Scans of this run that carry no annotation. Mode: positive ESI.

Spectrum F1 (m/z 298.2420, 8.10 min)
(83.0811, 36), (91.0560, 22), (97.1027, 75), (100.0797, 22), (100.1113, 100), (107.0846, 72), (107.0969, 32), (119.0856, 33), (120.0285, 23), (121.0986, 61), (125.0907, 26), (128.1079, 24), (135.1075, 23), (135.1187, 38), (136.0882, 72), (139.1497, 33), (163.1480, 30), (181.1584, 52), (191.0740, 77), (193.0546, 25), (216.9142, 29), (238.2556, 32), (241.1835, 35), (266.1041, 27), (280.1646, 32), (280.1867, 23), (281.1259, 32), (298.2390, 55)

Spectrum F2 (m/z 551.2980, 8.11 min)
(80.9525, 63), (125.0578, 63), (158.9969, 53), (174.9332, 60), (206.0888, 75), (248.8072, 45), (257.1607, 100), (263.1905, 70), (272.1343, 73), (292.1721, 48), (293.1359, 93), (317.1764, 50), (321.1372, 53), (325.2071, 68), (329.1156, 53), (335.1287, 53), (365.1631, 63), (371.6921, 53), (391.9517, 53), (409.2675, 48), (418.7641, 58), (422.2918, 48), (448.0257, 50), (468.9334, 50), (479.3123, 90), (489.3596, 55), (505.8036, 53), (542.2469, 65)

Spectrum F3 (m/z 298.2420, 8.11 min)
(83.0504, 62), (84.9653, 23), (95.0820, 29), (96.0898, 29), (97.0717, 20), (100.0996, 25), (100.1127, 83), (100.1218, 25), (107.0837, 34), (121.1014, 53), (121.1090, 28), (123.1149, 75), (135.1164, 26), (136.0789, 48), (136.0892, 24), (139.1143, 35), (156.0078, 20), (158.9853, 21), (164.1579, 25), (168.0923, 100), (180.1674, 20), (198.1616, 25), (198.1823, 49), (213.1559, 23), (222.1968, 27), (242.1476, 29), (280.1169, 31), (280.2737, 57)

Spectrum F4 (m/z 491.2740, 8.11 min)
(98.0620, 29), (153.0936, 80), (155.0917, 31), (174.0305, 31), (184.1146, 31), (209.0707, 71), (233.0782, 31), (285.1574, 29), (291.0733, 31), (323.0105, 42), (332.1856, 37), (333.2041, 43), (340.0052, 46), (348.0399, 31), (364.1253, 38), (369.1010, 100), (377.2164, 35), (391.2141, 42), (404.1941, 31), (407.1330, 28), (410.0734, 32), (410.2877, 37), (431.2544, 65), (431.2790, 28), (447.3070, 34), (450.1824, 54), (471.0647, 43), (491.2727, 85)

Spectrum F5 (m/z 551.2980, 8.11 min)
(125.1003, 22), (206.8922, 21), (209.1565, 39), (232.1161, 24), (240.9388, 24), (243.1196, 22), (253.1543, 22), (275.0816, 40), (277.0745, 24), (310.2685, 28), (350.1675, 31), (373.2121, 100), (375.6939, 33), (384.1749, 22), (395.1274, 39), (423.2070, 66), (429.2003, 22), (436.0818, 45), (436.7227, 22), (441.2596, 25), (460.2846, 22), (469.1428, 34), (469.5148, 25), (491.9999, 26), (498.2707, 45), (511.8156, 24), (515.2059, 26), (533.9203, 44)

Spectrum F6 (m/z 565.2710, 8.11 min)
(146.0731, 56), (194.0877, 38), (206.0877, 65), (206.8858, 38), (215.1448, 52), (217.1098, 46), (266.1203, 48), (310.1504, 48), (311.1035, 40), (313.2624, 46), (317.2084, 38), (319.1580, 63), (337.1725, 54), (359.6829, 42), (393.1812, 40), (395.8445, 44), (422.2385, 50), (442.8132, 50), (443.3155, 40), (464.0954, 100), (483.1700, 38), (507.8810, 40), (525.3284, 69), (527.3323, 42), (548.2690, 40), (556.2811, 73), (556.7762, 69), (557.2979, 56)

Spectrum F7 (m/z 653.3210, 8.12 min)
(117.0967, 61), (173.0272, 50), (199.0972, 43), (207.0624, 43), (217.1216, 46), (228.0974, 80), (296.9125, 67), (298.0805, 43), (309.0812, 46), (315.1557, 48), (353.2403, 59), (378.0851, 54), (383.1307, 78), (389.8460, 59), (408.7837, 61), (454.0432, 57), (467.3346, 43), (477.2527, 48), (490.9286, 52), (524.8348, 48), (547.1516, 50), (554.4050, 89), (561.1706, 100), (564.2947, 63), (578.3563, 43), (612.0764, 61), (620.8513, 87), (634.3395, 43)

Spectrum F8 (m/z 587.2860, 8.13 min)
(55.0549, 35), (133.0897, 38), (134.0843, 42), (171.0582, 35), (177.1203, 60), (253.1608, 33), (272.1178, 40), (288.1249, 35), (333.1641, 38), (364.1936, 38), (366.8712, 57), (381.1939, 33), (383.7227, 35), (408.7285, 33), (409.7865, 100), (411.2192, 33), (413.1092, 38), (413.2219, 48), (428.8967, 47), (436.9473, 38), (438.1420, 42), (439.3773, 42), (459.7442, 35), (506.1130, 40), (528.9582, 33), (535.3025, 37), (569.3010, 52), (578.2917, 90)

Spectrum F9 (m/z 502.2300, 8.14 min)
(77.0380, 36), (81.0372, 47), (103.0534, 34), (154.9499, 34), (184.1096, 74), (199.0998, 62), (205.1420, 36), (209.0457, 38), (233.1969, 59), (238.1270, 50), (257.1429, 85), (260.9458, 47), (276.0949, 34), (285.1463, 43), (307.1841, 59), (310.1675, 100), (312.2874, 90), (333.8681, 57), (334.9268, 48), (339.1625, 34), (352.2081, 83), (369.2334, 48), (375.0385, 34), (380.1180, 50), (380.1308, 40), (422.3457, 52), (461.2242, 40), (485.2828, 48)

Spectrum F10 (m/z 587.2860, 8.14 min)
(100.0743, 5), (105.0733, 5), (112.1114, 6), (160.9135, 5), (206.1284, 4), (250.0869, 6), (254.1139, 4), (289.7015, 4), (297.1135, 5), (310.1917, 6), (310.2116, 7), (340.6506, 7), (341.0499, 5), (381.6924, 5), (407.2667, 5), (436.7191, 4), (441.2964, 5), (444.9627, 5), (477.7891, 6), (480.5762, 4), (483.2858, 15), (489.3014, 5), (499.7785, 6), (506.2607, 8), (530.3588, 17), (532.1832, 5), (569.3058, 5), (587.2929, 100)

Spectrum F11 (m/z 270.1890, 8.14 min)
(81.0614, 59), (84.9549, 43), (98.0951, 39), (100.0198, 49), (108.0857, 34), (119.0962, 49), (131.0851, 39), (138.1009, 66), (150.0968, 33), (158.1904, 57), (168.0852, 51), (172.1028, 57), (185.1165, 97), (187.1063, 33), (196.0856, 34), (199.1345, 49), (208.0888, 44), (211.1527, 39), (213.0796, 33), (222.1238, 33), (225.1560, 41), (227.1644, 36), (228.1708, 36), (239.0983, 34), (252.1731, 100), (252.1946, 41), (253.1755, 95), (254.1004, 39)

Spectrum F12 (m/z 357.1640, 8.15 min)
(112.0786, 11), (131.0876, 7), (135.1253, 15), (139.0466, 11), (159.1162, 12), (162.1013, 8), (163.1130, 27), (173.0953, 11), (177.1293, 100), (178.1289, 7), (191.1049, 68), (199.0019, 7), (205.1155, 15), (205.1260, 47), (205.1359, 11), (213.0214, 7), (219.0939, 11), (219.1044, 7), (219.1141, 7), (233.1113, 7), (233.1227, 9), (235.1051, 7), (237.1547, 7), (265.1349, 8), (265.1474, 12), (269.1990, 8), (275.1942, 7), (340.3097, 8)

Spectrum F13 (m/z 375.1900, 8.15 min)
(58.0692, 20), (98.9851, 29), (100.1135, 21), (102.9537, 20), (156.0455, 38), (157.1047, 36), (165.0548, 20), (179.0383, 25), (195.1813, 21), (201.0061, 56), (214.0894, 100), (219.0962, 20), (223.1300, 20), (234.9934, 57), (255.1668, 28), (256.2372, 42), (257.2430, 24), (276.1650, 32), (277.1843, 28), (285.2745, 22), (293.1155, 22), (319.1543, 51), (323.2107, 23), (326.9775, 33), (331.1775, 21), (335.1613, 37), (335.1701, 67), (357.2574, 29)

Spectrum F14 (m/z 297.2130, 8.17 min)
(69.0675, 46), (71.0484, 54), (81.0703, 48), (85.0709, 71), (107.0888, 88), (109.0873, 58), (113.0938, 50), (121.1043, 48), (125.1031, 58), (129.0676, 50), (129.1233, 46), (133.1040, 67), (135.0776, 81), (135.1264, 100), (152.1126, 88), (160.0062, 58), (163.1075, 81), (174.8367, 63), (181.0866, 69), (197.1648, 58), (198.0867, 50), (201.1025, 87), (211.1398, 63), (217.1455, 54), (238.1874, 71), (241.1534, 54), (256.1855, 81), (269.1437, 96)

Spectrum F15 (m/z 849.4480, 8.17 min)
(301.1243, 7), (352.2604, 4), (484.5238, 4), (522.2816, 4), (525.2172, 4), (565.5828, 5), (578.2965, 4), (591.0999, 4), (615.2938, 5), (630.8502, 6), (646.8547, 4), (655.0728, 5), (667.3586, 5), (673.3193, 7), (721.7249, 4), (722.3950, 5), (751.3766, 5), (751.8774, 4), (768.8593, 5), (785.0104, 6), (787.3254, 8), (804.3651, 5), (811.1884, 5), (813.6727, 6), (831.3904, 6), (832.4986, 4), (838.3138, 4), (849.4387, 100)

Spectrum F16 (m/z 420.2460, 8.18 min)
(98.9610, 25), (147.0088, 31), (180.1354, 23), (211.0989, 25), (213.1281, 33), (221.1005, 54), (221.1424, 34), (244.0654, 27), (244.1714, 31), (249.1131, 36), (251.1249, 38), (252.0110, 31), (292.2342, 52), (293.2017, 58), (294.8533, 40), (297.0561, 26), (298.8297, 46), (301.1331, 44), (333.1202, 29), (337.2821, 57), (343.1188, 26), (360.1907, 25), (363.2220, 38), (377.2416, 57), (378.1870, 100), (380.2238, 27), (403.2603, 30), (420.2423, 31)

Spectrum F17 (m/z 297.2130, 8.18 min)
(71.0893, 55), (81.0707, 49), (91.0498, 55), (105.0732, 82), (107.0826, 33), (107.0883, 50), (109.1100, 34), (119.0896, 73), (125.9157, 30), (131.0878, 100), (134.0693, 40), (143.0788, 33), (145.0979, 45), (145.1061, 29), (152.1067, 40), (159.0773, 47), (171.1940, 38), (185.0249, 29), (191.1020, 29), (193.0944, 48), (197.0944, 33), (198.1830, 34), (207.0704, 33), (235.1554, 40), (237.1192, 42), (253.1237, 37), (268.1609, 32), (271.0947, 36)

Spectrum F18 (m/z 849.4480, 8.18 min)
(237.0263, 2), (276.0558, 2), (301.1664, 4), (325.1363, 2), (347.1640, 3), (369.2324, 3), (412.1116, 2), (412.2726, 2), (469.2038, 2), (486.2438, 3), (590.1781, 2), (601.8007, 3), (635.1784, 3), (655.7529, 2), (659.9245, 3), (667.3132, 2), (705.3365, 2), (709.9620, 2), (714.3320, 2), (717.1378, 2), (720.5134, 2), (734.8797, 2), (737.1788, 3), (768.7915, 2), (833.2883, 2), (836.4174, 3), (845.6008, 5), (849.4518, 100)

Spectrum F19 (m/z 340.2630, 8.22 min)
(81.0655, 36), (85.0996, 36), (106.0666, 47), (107.0852, 45), (121.0279, 44), (133.1010, 36), (134.0051, 36), (139.1054, 36), (149.0267, 67), (149.1000, 36), (160.1208, 36), (164.9976, 42), (165.0347, 100), (179.1408, 38), (185.1214, 38), (209.1131, 38), (209.1522, 44), (214.1232, 38), (217.1171, 44), (221.1199, 36), (236.9810, 40), (248.2083, 53), (255.1193, 45), (265.1734, 49), (299.2041, 45), (300.1911, 45), (301.1729, 51), (305.1667, 53)

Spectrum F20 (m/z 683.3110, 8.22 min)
(122.0772, 26), (133.0938, 55), (161.0822, 20), (189.0157, 19), (245.1062, 34), (285.2189, 18), (305.2444, 19), (312.2060, 30), (318.1717, 19), (357.2160, 18), (412.2175, 40), (440.7521, 18), (442.7738, 100), (473.0127, 26), (501.9349, 55), (504.3246, 39), (521.2275, 20), (571.3150, 25), (582.4359, 18), (586.4943, 19), (591.2455, 19), (606.5102, 20), (625.8275, 35), (634.8889, 35), (636.2253, 23), (653.5963, 25), (667.9379, 62), (674.8389, 23)

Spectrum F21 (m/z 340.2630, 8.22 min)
(121.0662, 20), (149.0941, 26), (152.1421, 23), (152.1585, 20), (159.0077, 24), (171.0198, 34), (180.1391, 28), (183.0961, 30), (189.0885, 20), (197.0814, 63), (198.9053, 100), (201.0981, 25), (209.1663, 36), (212.1452, 20), (213.0886, 19), (214.1636, 20), (218.0903, 19), (218.1145, 20), (221.1176, 27), (231.1322, 23), (235.1032, 55), (240.8304, 48), (250.1995, 36), (278.2107, 19), (294.2180, 34), (299.1429, 20), (299.2008, 41), (340.2633, 42)

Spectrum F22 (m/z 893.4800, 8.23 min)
(133.0830, 3), (205.1136, 2), (351.2280, 8), (351.2371, 3), (428.2082, 2), (479.3179, 2), (482.0323, 3), (511.6636, 3), (599.7663, 3), (623.1699, 2), (625.6897, 4), (631.3621, 3), (648.1459, 4), (668.3159, 2), (755.1328, 4), (758.3560, 2), (763.4570, 9), (770.7346, 3), (772.0639, 3), (793.0186, 2), (818.4730, 6), (824.4050, 6), (844.9509, 2), (847.1608, 3), (852.9722, 3), (876.4908, 3), (876.8316, 3), (893.4760, 100)

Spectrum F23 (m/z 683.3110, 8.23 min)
(148.1018, 38), (242.1439, 41), (273.2008, 40), (294.9062, 36), (323.2171, 40), (339.1852, 34), (349.8402, 31), (350.8516, 40), (382.2075, 34), (404.1992, 40), (453.2074, 38), (480.0155, 31), (480.0784, 31), (485.9071, 33), (509.7794, 31), (526.2885, 33), (552.0327, 31), (557.1683, 34), (563.6572, 52), (565.1204, 45), (568.5759, 79), (571.3223, 100), (633.5573, 47), (642.9509, 36)

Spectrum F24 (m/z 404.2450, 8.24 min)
(107.0135, 85), (137.1008, 33), (183.9771, 33), (191.9501, 33), (197.9043, 34), (202.0079, 36), (219.1097, 44), (235.0985, 36), (235.1427, 39), (249.1120, 41), (263.0898, 46), (273.9632, 66), (275.8504, 80), (291.1920, 33), (293.1626, 33), (305.0996, 39), (317.1771, 39), (319.0575, 39), (323.1272, 100), (323.1534, 48), (324.1612, 39), (357.2178, 59), (363.0146, 39), (363.2556, 34), (386.3388, 48), (387.2029, 48), (388.1453, 34), (404.2435, 39)

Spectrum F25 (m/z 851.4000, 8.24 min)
(235.0297, 4), (257.9439, 4), (343.1783, 4), (420.7726, 5), (437.1971, 100), (438.1927, 24), (532.7513, 6), (537.0280, 3), (583.1729, 6), (637.8509, 4), (688.2613, 6), (804.3093, 3), (811.4874, 4), (819.4169, 7)

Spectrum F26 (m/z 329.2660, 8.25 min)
(108.0846, 10), (133.0381, 24), (137.0946, 10), (160.9921, 13), (163.1104, 28), (163.1240, 15), (163.1417, 10), (165.1349, 24), (165.1438, 66), (187.0717, 10), (191.1066, 32), (199.0762, 21), (205.1370, 27), (213.1329, 11), (215.1071, 21), (237.1183, 11), (237.1991, 11), (243.1753, 20), (247.1436, 10), (247.2200, 100), (248.2321, 22), (270.1909, 15), (288.0897, 18), (289.1675, 10), (311.2536, 20), (312.2033, 19), (312.2701, 20), (320.1045, 10)

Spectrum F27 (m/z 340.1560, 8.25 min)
(69.0712, 35), (85.0612, 46), (107.0713, 44), (109.0315, 96), (109.1002, 66), (116.0806, 100), (117.0024, 38), (131.0779, 41), (145.0181, 38), (149.1004, 40), (170.0625, 37), (170.9980, 35), (193.0792, 32), (207.1352, 41), (211.0985, 43), (215.0891, 51), (219.0695, 34), (219.8580, 41), (229.1649, 90), (229.1869, 43), (230.1829, 37), (253.2030, 50), (253.9737, 59), (261.1260, 81), (266.0228, 37), (282.1259, 34), (299.1417, 40), (326.1796, 49)

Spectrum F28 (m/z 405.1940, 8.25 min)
(121.0665, 41), (149.0335, 37), (156.9840, 31), (163.1149, 69), (181.0803, 38), (191.1022, 95), (191.1118, 55), (209.1820, 35), (211.0663, 27), (219.1001, 46), (223.1391, 67), (241.1498, 43), (243.1088, 27), (251.1237, 100), (253.9221, 30), (255.1599, 48), (264.1610, 28), (265.1498, 68), (279.0957, 47), (300.1612, 28), (301.8298, 41), (349.1685, 43), (361.1920, 44), (364.1665, 60), (365.1169, 33), (365.1953, 52), (369.3251, 33), (378.1400, 38)

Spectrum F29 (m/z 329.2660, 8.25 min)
(83.0899, 9), (119.0229, 13), (158.9064, 16), (163.1053, 22), (163.1181, 10), (165.1377, 97), (165.1482, 44), (166.1406, 19), (173.1038, 25), (178.1451, 10), (191.1007, 27), (191.1114, 40), (201.0144, 11), (218.1825, 9), (219.1013, 17), (231.1547, 21), (235.1635, 12), (242.0797, 9), (243.1739, 15), (247.2135, 100), (247.2245, 38), (248.2078, 10), (271.1689, 12), (271.1815, 12), (286.2541, 10), (289.1569, 30), (289.2836, 44), (312.1410, 9)

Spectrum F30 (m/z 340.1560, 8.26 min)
(93.0342, 41), (109.0300, 39), (149.0563, 39), (156.9799, 39), (159.0103, 49), (162.1395, 57), (170.0241, 39), (178.0913, 61), (199.0827, 51), (201.0279, 49), (209.1211, 86), (209.8738, 100), (213.1607, 45), (238.0843, 55), (238.1560, 49), (249.1450, 41), (249.9725, 39), (253.1116, 51), (254.9556, 84), (258.1420, 41), (266.2020, 45), (267.1545, 49), (280.2161, 67), (293.0367, 49), (299.1440, 41), (300.1612, 47), (323.1581, 41), (325.2414, 49)

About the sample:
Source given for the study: cover crops
Preparation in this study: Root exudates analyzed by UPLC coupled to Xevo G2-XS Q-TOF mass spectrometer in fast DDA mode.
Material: root exudate
Study: CoverCrop RootExudates LCMS/MS DDA
Accession: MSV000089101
